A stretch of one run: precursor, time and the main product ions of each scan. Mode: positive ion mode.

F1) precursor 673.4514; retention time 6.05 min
153.1342 3
307.2673 5
308.2628 2
309.2820 3
361.2154 2
383.1973 6
669.9030 3
670.4081 3
671.4067 10
673.4485 100

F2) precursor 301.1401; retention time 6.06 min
83.0820 10
107.0678 7
125.1277 9
137.1318 12
250.1115 7
284.2613 11
285.1892 10
292.1810 8
292.6876 13
301.1385 100

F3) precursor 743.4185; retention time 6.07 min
227.2032 7
383.2034 100
384.2064 21
385.1967 3
483.3658 5
739.4432 3
740.4454 5
741.4610 5

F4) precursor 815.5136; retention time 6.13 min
729.4042 3
730.4081 2
731.4122 1
811.4308 2
811.5013 3
811.5559 5
812.0136 2
812.5110 2
813.4992 3
815.5137 100

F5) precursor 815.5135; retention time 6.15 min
271.1458 1
331.1700 1
729.3990 6
730.4109 2
811.4851 1
811.5651 2
812.4628 1
812.5534 2
813.4818 1
815.5120 100

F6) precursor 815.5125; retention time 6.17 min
133.0858 1
287.1433 1
375.1930 1
463.2566 1
729.3992 5
730.4016 1
811.5607 2
812.5611 1
813.4900 1
815.5124 100

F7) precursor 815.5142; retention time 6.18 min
133.0851 1
287.1499 1
463.2520 1
551.3043 1
729.4088 4
743.4180 1
811.5579 3
812.5597 1
813.5006 1
815.5121 100

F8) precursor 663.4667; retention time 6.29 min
89.0584 4
133.0862 6
177.1117 2
215.1312 3
221.1457 2
291.2335 2
307.2659 2
660.4386 2
661.4493 39
663.4651 100

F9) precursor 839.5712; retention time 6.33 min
133.0856 1
215.1281 1
509.2569 1
835.5261 2
835.6193 2
836.4504 1
836.5418 1
836.6189 1
837.5521 3
839.5703 100

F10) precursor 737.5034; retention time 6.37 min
735.4370 1
737.5026 100

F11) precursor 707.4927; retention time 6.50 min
704.5458 1
707.4920 100

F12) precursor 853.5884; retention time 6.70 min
137.0979 1
275.1877 1
313.2300 1
341.3092 1
849.5364 1
849.6342 2
850.5500 1
850.6299 1
851.5657 1
853.5850 100

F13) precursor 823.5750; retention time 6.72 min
184.0759 1
371.2077 1
435.2834 1
547.3541 1
819.5145 2
819.6073 1
820.0085 2
820.4881 2
821.5515 3
823.5759 100

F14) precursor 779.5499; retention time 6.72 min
89.0591 2
133.0852 1
270.3117 1
775.4910 3
775.6040 1
776.0005 5
776.5018 3
776.9856 1
777.5085 2
779.5488 100

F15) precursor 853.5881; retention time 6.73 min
89.0587 1
133.0833 1
215.1299 1
355.2765 1
849.5437 1
849.6287 1
850.4753 1
850.6447 1
851.5657 1
853.5867 100

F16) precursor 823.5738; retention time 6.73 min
89.0590 1
184.0725 1
819.5116 2
819.6277 1
819.9761 1
820.0190 2
820.5328 1
820.6156 1
821.5541 3
823.5740 100

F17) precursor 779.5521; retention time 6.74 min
133.0818 1
270.3154 1
271.3151 1
775.4900 3
775.6058 1
775.9941 4
776.0479 1
777.5535 1
777.5861 2
779.5482 100

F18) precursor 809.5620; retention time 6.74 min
133.0840 1
326.3069 1
355.2779 1
793.4563 1
805.4892 1
805.6044 2
806.6126 2
807.5429 2
807.6133 1
809.5592 100

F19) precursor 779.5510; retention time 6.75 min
270.3154 2
475.2737 1
775.4991 3
775.5894 2
775.9943 4
776.4910 2
776.5874 1
777.0134 1
777.5453 2
779.5495 100

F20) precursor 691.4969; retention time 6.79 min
89.0599 2
133.0841 1
270.3167 2
687.4376 2
687.9385 10
688.4431 6
688.5364 2
688.9471 3
689.4704 2
691.4968 100

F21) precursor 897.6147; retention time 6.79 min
133.0855 1
177.1213 1
184.0716 1
283.1890 1
893.6174 1
893.6697 2
894.5775 1
894.6605 1
895.5883 1
897.6132 100

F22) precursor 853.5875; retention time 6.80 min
399.3135 1
849.6370 2
850.0596 1
850.5522 1
850.6383 1
851.5133 1
851.5601 1
851.6343 1
853.5869 100

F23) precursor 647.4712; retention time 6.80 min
89.0586 3
133.0865 2
270.3168 1
283.2624 2
643.4126 1
643.9163 12
644.4163 9
644.9141 2
645.4090 3
647.4703 100

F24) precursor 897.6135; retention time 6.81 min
133.0836 1
177.1122 1
184.0767 1
215.1270 1
893.5851 1
893.6617 2
894.6607 1
895.6089 1
897.6130 100

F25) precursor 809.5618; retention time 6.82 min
251.0766 1
355.2823 1
805.5394 1
805.6133 1
806.5261 1
806.6322 1
807.4501 1
807.4927 1
807.5963 1
809.5606 100

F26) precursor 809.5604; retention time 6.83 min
215.1253 1
805.5338 1
805.6130 2
806.6149 1
807.4392 1
807.5131 1
807.5521 1
809.5606 100

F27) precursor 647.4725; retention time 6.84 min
89.0587 1
133.0839 4
270.3168 1
283.2596 2
643.4169 1
643.9174 15
644.4155 9
644.9185 2
645.4474 4
647.4705 100

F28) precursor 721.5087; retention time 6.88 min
89.0589 1
133.0826 1
283.2623 1
719.4067 1
719.4874 1
721.5073 100

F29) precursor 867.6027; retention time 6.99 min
89.0583 1
177.1099 1
283.2633 2
863.5705 2
863.6473 3
864.5692 2
864.6496 2
865.5798 2
867.6021 100

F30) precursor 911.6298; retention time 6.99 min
283.2615 1
907.5927 6
907.6781 2
908.5298 1
908.6017 4
908.6796 1
909.5910 2
911.6277 100

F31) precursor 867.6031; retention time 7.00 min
283.2631 1
863.5688 3
863.6450 2
864.5731 3
864.6471 1
865.5721 1
865.6489 1
867.6028 100

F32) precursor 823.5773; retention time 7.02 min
283.2662 2
309.2799 1
819.5433 3
819.6242 2
820.5513 2
820.6331 1
821.4773 1
821.5634 2
823.5767 100

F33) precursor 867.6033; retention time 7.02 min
85.0989 1
863.5680 4
863.6453 2
864.5764 4
864.6589 1
865.5824 1
867.6018 100

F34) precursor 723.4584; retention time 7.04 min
283.2636 11
721.5072 100
723.4521 15

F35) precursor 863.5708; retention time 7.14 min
103.0790 1
133.0882 1
257.2496 1
310.2813 1
581.3140 1
801.5839 1
859.6282 2
860.5564 1
861.5671 1
863.5701 100

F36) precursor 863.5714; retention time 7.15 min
89.0595 1
133.0849 2
183.2069 1
221.1332 1
581.3217 1
859.6148 1
860.6116 1
861.5492 2
861.6222 1
863.5710 100

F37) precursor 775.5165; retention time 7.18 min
89.0594 3
133.0846 3
301.2743 2
309.2782 2
311.2869 2
329.3035 1
369.2995 2
771.5700 2
773.5070 3
775.5169 100

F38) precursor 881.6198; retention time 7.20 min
133.0864 1
309.2828 2
523.3674 1
819.5455 1
877.5565 4
877.6719 1
878.5628 5
879.5416 3
879.5944 2
881.6183 100

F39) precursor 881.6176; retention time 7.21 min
133.0846 1
309.2809 2
877.4871 1
877.5532 5
877.6563 1
878.5549 3
878.6626 1
879.5504 3
879.6095 2
881.6172 100

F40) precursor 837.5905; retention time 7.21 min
89.0587 2
283.2609 2
309.2797 4
651.5331 1
775.5255 1
833.5247 4
834.5473 2
835.5104 3
835.5581 2
837.5934 100

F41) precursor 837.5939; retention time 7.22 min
283.2635 1
309.2794 2
651.5378 1
833.4739 1
833.5298 3
833.6435 1
834.5223 2
834.6470 1
835.5356 3
837.5920 100

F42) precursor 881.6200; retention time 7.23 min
133.0841 1
309.2795 2
819.5485 1
877.5449 2
877.6652 2
878.5398 2
878.6334 1
879.4982 1
879.5907 2
881.6166 100

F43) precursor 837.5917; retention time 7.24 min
215.1237 1
309.2755 1
651.5403 2
833.5222 1
833.6431 2
834.0292 1
834.5330 2
835.5438 2
835.6484 1
837.5922 100

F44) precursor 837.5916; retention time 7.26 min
89.0578 1
177.1119 1
325.2767 1
651.5312 2
833.5135 3
833.6475 1
834.5303 1
834.5970 1
835.5418 1
837.5908 100

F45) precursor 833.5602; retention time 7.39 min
89.0605 2
307.2684 1
309.2823 2
310.2853 3
311.2870 2
651.5281 1
829.6074 2
830.6176 1
831.5605 2
833.5611 100

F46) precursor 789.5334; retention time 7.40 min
184.0740 1
215.1303 1
271.1607 1
309.2765 2
310.2826 1
507.2740 1
785.5814 1
786.5872 1
787.5196 1
789.5338 100

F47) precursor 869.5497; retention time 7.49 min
89.0592 2
133.0847 3
177.1114 3
311.2936 36
312.2982 7
865.5903 8
866.5992 6
867.0666 10
867.5740 13
869.5469 100

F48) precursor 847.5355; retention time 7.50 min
89.0604 2
133.0842 6
177.1108 2
221.1395 3
265.1588 2
311.2948 46
312.2975 11
845.0518 11
845.5532 16
847.5311 100

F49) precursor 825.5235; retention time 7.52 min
89.0574 3
133.0857 3
177.1127 3
311.2946 45
312.2968 11
821.5621 14
822.5644 12
823.0389 13
823.5502 17
825.5188 100

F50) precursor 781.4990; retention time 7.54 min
89.0592 6
133.0852 4
309.2796 4
311.2952 62
312.2990 16
777.5413 8
778.5408 10
779.0135 14
779.5167 14
781.4918 100

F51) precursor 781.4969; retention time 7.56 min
89.0604 4
133.0845 4
309.2743 3
311.2946 33
312.2969 6
777.5378 14
778.5419 11
779.0143 11
779.5186 15
781.4927 100

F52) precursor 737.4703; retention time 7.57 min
89.0594 4
133.0854 7
177.1116 3
311.2945 49
312.2977 9
733.5261 5
734.5126 9
734.9871 16
735.4889 12
737.4651 100

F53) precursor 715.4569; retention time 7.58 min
89.0583 3
133.0856 5
177.1113 5
221.1361 4
311.2954 36
312.2986 9
704.4617 2
712.9734 13
713.4771 12
715.4537 100

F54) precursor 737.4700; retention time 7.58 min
89.0585 3
133.0855 6
311.2952 43
312.2981 11
733.5182 7
734.4512 2
734.5139 7
734.9896 14
735.4896 13
737.4668 100

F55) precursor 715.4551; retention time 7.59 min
89.0586 4
133.0860 3
177.1138 5
221.1359 2
311.2947 35
312.2978 6
704.9593 2
712.9745 16
713.4771 15
715.4532 100

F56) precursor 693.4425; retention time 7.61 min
89.0592 3
177.1126 3
311.2951 34
312.2989 10
689.4744 3
690.4377 3
690.4852 7
690.9625 16
691.4684 12
693.4402 100

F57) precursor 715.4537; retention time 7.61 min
89.0592 3
133.0848 3
177.1132 2
311.2945 29
312.2979 8
704.9608 2
712.4529 2
712.9750 16
713.4761 11
715.4523 100

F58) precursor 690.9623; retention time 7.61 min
89.0587 5
133.0843 10
177.1136 6
221.1378 4
311.2947 100
312.2971 19
313.3024 4
683.4460 5
687.5024 6
690.9557 18

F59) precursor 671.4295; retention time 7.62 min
89.0594 2
133.0851 4
177.1128 3
311.2942 29
312.2988 5
660.4367 4
668.4226 2
668.9478 11
669.4525 9
671.4267 100

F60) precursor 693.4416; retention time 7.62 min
89.0593 3
133.0867 3
311.2942 26
312.2975 6
682.9525 2
689.4861 5
690.4843 12
690.9613 10
691.4738 11
693.4391 100
